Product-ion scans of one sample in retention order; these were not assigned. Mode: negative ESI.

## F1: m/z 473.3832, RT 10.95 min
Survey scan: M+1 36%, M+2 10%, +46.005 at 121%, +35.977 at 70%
[473.3838,1.00]
[458.3601,0.10]
[457.3512,0.13]
[388.2769,0.05]
[387.2773,0.04]
[219.0897,0.12]

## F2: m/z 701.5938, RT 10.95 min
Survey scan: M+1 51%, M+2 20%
[643.5720,0.14]
[642.5767,0.46]
[641.5733,1.00]
[312.2914,0.19]
[126.9039,0.07]

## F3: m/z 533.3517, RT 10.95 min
[533.3513,0.09]
[475.3852,0.07]
[474.3872,0.37]
[473.3856,1.00]
[126.9046,0.03]

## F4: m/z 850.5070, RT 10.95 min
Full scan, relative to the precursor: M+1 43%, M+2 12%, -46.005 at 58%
[804.4980,0.06]
[126.9051,1.00]

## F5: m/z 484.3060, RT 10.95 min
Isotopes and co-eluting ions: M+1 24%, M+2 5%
[408.4288,1.00]
[312.2862,0.50]
[171.0080,0.51]
[126.9037,0.77]

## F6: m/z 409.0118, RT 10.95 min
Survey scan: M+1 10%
[391.2302,0.65]
[390.2556,1.00]
[389.2491,0.93]

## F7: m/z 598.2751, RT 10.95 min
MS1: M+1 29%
[578.2723,0.05]
[536.3387,0.04]
[535.3535,0.30]
[534.3542,0.41]
[533.3522,1.00]
[533.0550,0.05]
[269.2118,0.04]
[126.9050,0.08]

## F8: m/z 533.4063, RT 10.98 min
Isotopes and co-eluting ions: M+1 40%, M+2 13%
[475.3886,0.06]
[474.3878,0.32]
[473.3854,1.00]

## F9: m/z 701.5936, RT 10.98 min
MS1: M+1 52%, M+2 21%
[643.5762,0.14]
[642.5764,0.66]
[641.5731,1.00]
[313.2937,0.04]
[312.2906,0.10]
[126.9054,0.07]

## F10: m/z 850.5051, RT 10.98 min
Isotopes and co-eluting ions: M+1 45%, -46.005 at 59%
[804.5023,0.04]
[126.9048,1.00]

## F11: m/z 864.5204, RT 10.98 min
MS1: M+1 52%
[804.5016,0.06]
[126.9049,1.00]

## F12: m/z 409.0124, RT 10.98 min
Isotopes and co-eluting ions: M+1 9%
[407.2688,0.86]
[390.2557,1.00]
[389.2583,0.65]
[336.3259,0.62]
[312.2899,0.60]
[126.9042,0.87]

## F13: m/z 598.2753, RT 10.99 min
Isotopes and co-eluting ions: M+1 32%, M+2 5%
[578.2698,0.04]
[536.3600,0.07]
[535.3550,0.23]
[534.3544,0.48]
[533.3523,1.00]
[532.3796,0.04]
[463.2797,0.04]
[126.9054,0.08]

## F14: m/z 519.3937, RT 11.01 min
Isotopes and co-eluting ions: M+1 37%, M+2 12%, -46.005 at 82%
[475.3889,0.16]
[474.3883,0.44]
[473.3872,1.00]
[219.0877,0.07]

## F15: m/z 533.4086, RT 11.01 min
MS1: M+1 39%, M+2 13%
[475.3859,0.08]
[474.3888,0.37]
[473.3852,1.00]

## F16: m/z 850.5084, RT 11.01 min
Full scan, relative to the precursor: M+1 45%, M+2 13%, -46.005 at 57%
[804.5027,0.05]
[126.9053,1.00]

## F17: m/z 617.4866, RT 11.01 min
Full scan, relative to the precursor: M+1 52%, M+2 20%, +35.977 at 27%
[617.4847,0.39]
[603.4576,0.12]
[602.4514,0.28]
[601.4532,0.54]
[533.3771,0.12]
[532.3762,0.36]
[531.3748,1.00]
[365.1801,0.11]
[364.1881,0.20]
[363.1874,0.74]

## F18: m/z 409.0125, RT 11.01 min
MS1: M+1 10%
[407.2661,0.51]
[390.2594,0.52]
[389.2596,1.00]

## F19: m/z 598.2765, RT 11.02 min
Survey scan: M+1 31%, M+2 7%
[598.2767,0.05]
[535.3470,0.20]
[534.3550,0.44]
[533.3534,1.00]
[283.9841,0.04]
[282.9827,0.11]
[161.1029,0.06]
[126.9061,0.07]
[124.9231,0.05]

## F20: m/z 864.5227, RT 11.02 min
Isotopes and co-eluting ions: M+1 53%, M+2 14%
[804.5049,0.05]
[126.9051,1.00]

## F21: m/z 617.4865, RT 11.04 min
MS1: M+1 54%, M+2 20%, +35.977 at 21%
[617.4799,0.27]
[602.4510,0.35]
[601.4517,1.00]
[533.3815,0.13]
[532.3749,0.24]
[532.3700,0.25]
[531.3735,0.52]
[365.1790,0.14]
[364.1859,0.21]
[363.1859,0.88]

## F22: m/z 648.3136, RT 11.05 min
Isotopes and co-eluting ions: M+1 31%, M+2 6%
[317.1925,0.66]
[126.9055,1.00]

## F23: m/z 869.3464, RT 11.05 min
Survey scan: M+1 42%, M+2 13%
[867.7496,0.18]
[837.3222,0.17]
[451.3823,0.38]
[434.3698,0.40]
[433.3693,1.00]
[420.3582,0.16]
[419.3549,0.26]
[402.3456,0.16]
[401.3426,0.82]
[126.9049,0.78]

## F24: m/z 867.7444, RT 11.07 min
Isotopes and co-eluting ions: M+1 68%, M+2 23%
[867.7505,0.06]
[837.3029,0.05]
[452.3888,0.03]
[451.3761,0.14]
[434.3735,0.15]
[433.3684,0.53]
[419.3513,0.09]
[402.3456,0.07]
[401.3436,0.22]
[126.9046,1.00]

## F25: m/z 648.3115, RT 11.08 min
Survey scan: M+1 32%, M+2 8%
[312.2901,0.65]
[126.9059,1.00]

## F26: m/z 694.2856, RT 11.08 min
[126.9053,1.00]

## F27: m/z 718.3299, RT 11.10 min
[313.2952,0.24]
[312.2910,1.00]

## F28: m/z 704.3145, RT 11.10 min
[644.5782,0.25]
[643.5760,0.62]
[643.5375,0.08]
[642.5740,1.00]
[641.5721,0.16]
[313.2973,0.13]
[312.2922,0.79]
[300.2519,0.09]
[256.2664,0.11]
[126.9062,0.17]

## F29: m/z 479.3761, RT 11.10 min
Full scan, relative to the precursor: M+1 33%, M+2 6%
[383.3325,1.00]

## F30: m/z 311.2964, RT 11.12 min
[311.2982,1.00]
[266.2863,0.12]
[266.1885,0.09]
[264.2677,0.18]
[126.9061,0.10]

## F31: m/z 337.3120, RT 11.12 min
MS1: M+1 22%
[337.3133,1.00]
[220.9709,0.09]

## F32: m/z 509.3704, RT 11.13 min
[273.1625,1.00]

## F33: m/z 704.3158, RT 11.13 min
[644.5699,0.13]
[643.5783,0.35]
[642.5789,1.00]
[641.5797,0.21]
[312.2922,0.52]
[300.2581,0.16]
[298.2750,0.11]
[126.9039,0.30]

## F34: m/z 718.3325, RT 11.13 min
[313.2951,0.21]
[312.2912,1.00]

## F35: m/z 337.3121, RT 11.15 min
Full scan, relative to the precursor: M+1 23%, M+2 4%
[337.3117,1.00]
[326.2684,0.04]

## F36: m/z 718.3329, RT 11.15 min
[313.2942,0.17]
[312.2917,1.00]

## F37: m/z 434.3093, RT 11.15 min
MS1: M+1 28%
[338.3097,0.20]
[337.3130,1.00]
[312.2904,0.22]

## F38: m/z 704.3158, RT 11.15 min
[702.5211,0.10]
[644.5749,0.16]
[643.5797,0.86]
[642.5752,1.00]
[641.5693,0.18]
[313.2950,0.19]
[312.2896,0.56]
[126.9059,0.32]

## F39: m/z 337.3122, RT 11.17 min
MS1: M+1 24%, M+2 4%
[337.3120,1.00]

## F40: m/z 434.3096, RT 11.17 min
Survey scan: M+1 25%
[338.3119,0.23]
[337.3127,1.00]
[139.0224,0.16]

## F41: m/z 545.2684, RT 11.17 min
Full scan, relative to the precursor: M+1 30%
[501.4152,0.13]
[126.9045,1.00]

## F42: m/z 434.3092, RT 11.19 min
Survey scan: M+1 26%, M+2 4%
[339.3161,0.27]
[338.3142,0.82]
[337.3110,1.00]
[312.2909,0.53]
[139.0212,0.92]

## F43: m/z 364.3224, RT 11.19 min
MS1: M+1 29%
[364.3215,1.00]
[306.1999,0.09]
[305.1993,0.52]
[295.1026,0.08]
[219.0872,0.15]

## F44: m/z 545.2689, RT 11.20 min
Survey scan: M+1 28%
[126.9222,0.19]
[126.9055,1.00]

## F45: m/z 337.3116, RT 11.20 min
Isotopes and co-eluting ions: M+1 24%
[337.3130,1.00]
[336.3228,0.04]

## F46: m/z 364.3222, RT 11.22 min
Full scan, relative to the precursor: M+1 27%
[364.3226,1.00]
[319.2962,0.23]
[307.0876,0.08]
[305.1924,0.54]
[289.1733,0.09]
[219.0898,0.17]

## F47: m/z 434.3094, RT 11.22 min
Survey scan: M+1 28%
[337.3094,1.00]
[312.2933,0.61]

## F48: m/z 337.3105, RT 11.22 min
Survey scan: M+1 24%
[337.3474,0.11]
[337.3107,1.00]
[336.3302,0.11]

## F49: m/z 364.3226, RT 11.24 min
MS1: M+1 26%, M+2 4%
[364.3228,1.00]
[319.2941,0.11]
[306.1995,0.15]
[305.1993,0.44]
[305.1881,0.19]

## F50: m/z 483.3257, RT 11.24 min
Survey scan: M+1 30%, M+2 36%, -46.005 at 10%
[126.9068,1.00]

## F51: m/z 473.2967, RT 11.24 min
[457.3618,0.54]
[387.2775,0.40]
[219.0878,1.00]

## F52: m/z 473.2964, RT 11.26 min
[457.3546,0.59]
[387.2786,0.71]
[219.0916,1.00]
[126.9044,0.87]

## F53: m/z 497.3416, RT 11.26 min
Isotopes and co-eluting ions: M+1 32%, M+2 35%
[435.2641,0.21]
[434.2693,0.57]
[433.2646,0.69]
[364.1884,0.83]
[363.1854,1.00]
[126.9052,0.26]

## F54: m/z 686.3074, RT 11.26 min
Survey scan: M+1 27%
[642.5775,0.31]
[641.5707,1.00]
[476.2733,0.10]
[313.2980,0.13]
[312.2872,0.14]
[126.9044,0.55]

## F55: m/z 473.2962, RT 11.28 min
[457.3557,1.00]
[387.2769,0.91]
[386.3553,0.59]
[220.0930,0.59]
[219.0898,0.54]
[126.9042,0.85]

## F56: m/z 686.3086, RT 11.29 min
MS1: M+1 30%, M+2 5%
[642.5768,0.26]
[641.5735,1.00]
[312.2927,0.33]
[126.9054,0.32]

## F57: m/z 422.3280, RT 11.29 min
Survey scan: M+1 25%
[422.3232,1.00]

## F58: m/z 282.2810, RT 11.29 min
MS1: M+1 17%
[126.9058,1.00]

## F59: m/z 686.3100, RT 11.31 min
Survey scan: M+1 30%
[642.5764,0.16]
[641.6320,0.12]
[641.5746,1.00]
[312.2912,0.39]
[126.9051,0.30]

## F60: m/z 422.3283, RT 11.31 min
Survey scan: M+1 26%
[422.3321,1.00]

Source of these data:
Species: Asparagopsis taxiformis
Acquired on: Bruker timsTOF
Study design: Seasonal survey of the red alga Asparagopsis taxiformis at Mediterranean sites, linking metabolite profiles to season and seawater temperature. Extracts of gametophytes were separated into crude and vacuum liquid chromatography fractions and profiled by LC-MS/MS.
Run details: material: gametophyte thalli; sampling year: 2022; time: Summer; site: Bat galim; fractiontype: F'
Title: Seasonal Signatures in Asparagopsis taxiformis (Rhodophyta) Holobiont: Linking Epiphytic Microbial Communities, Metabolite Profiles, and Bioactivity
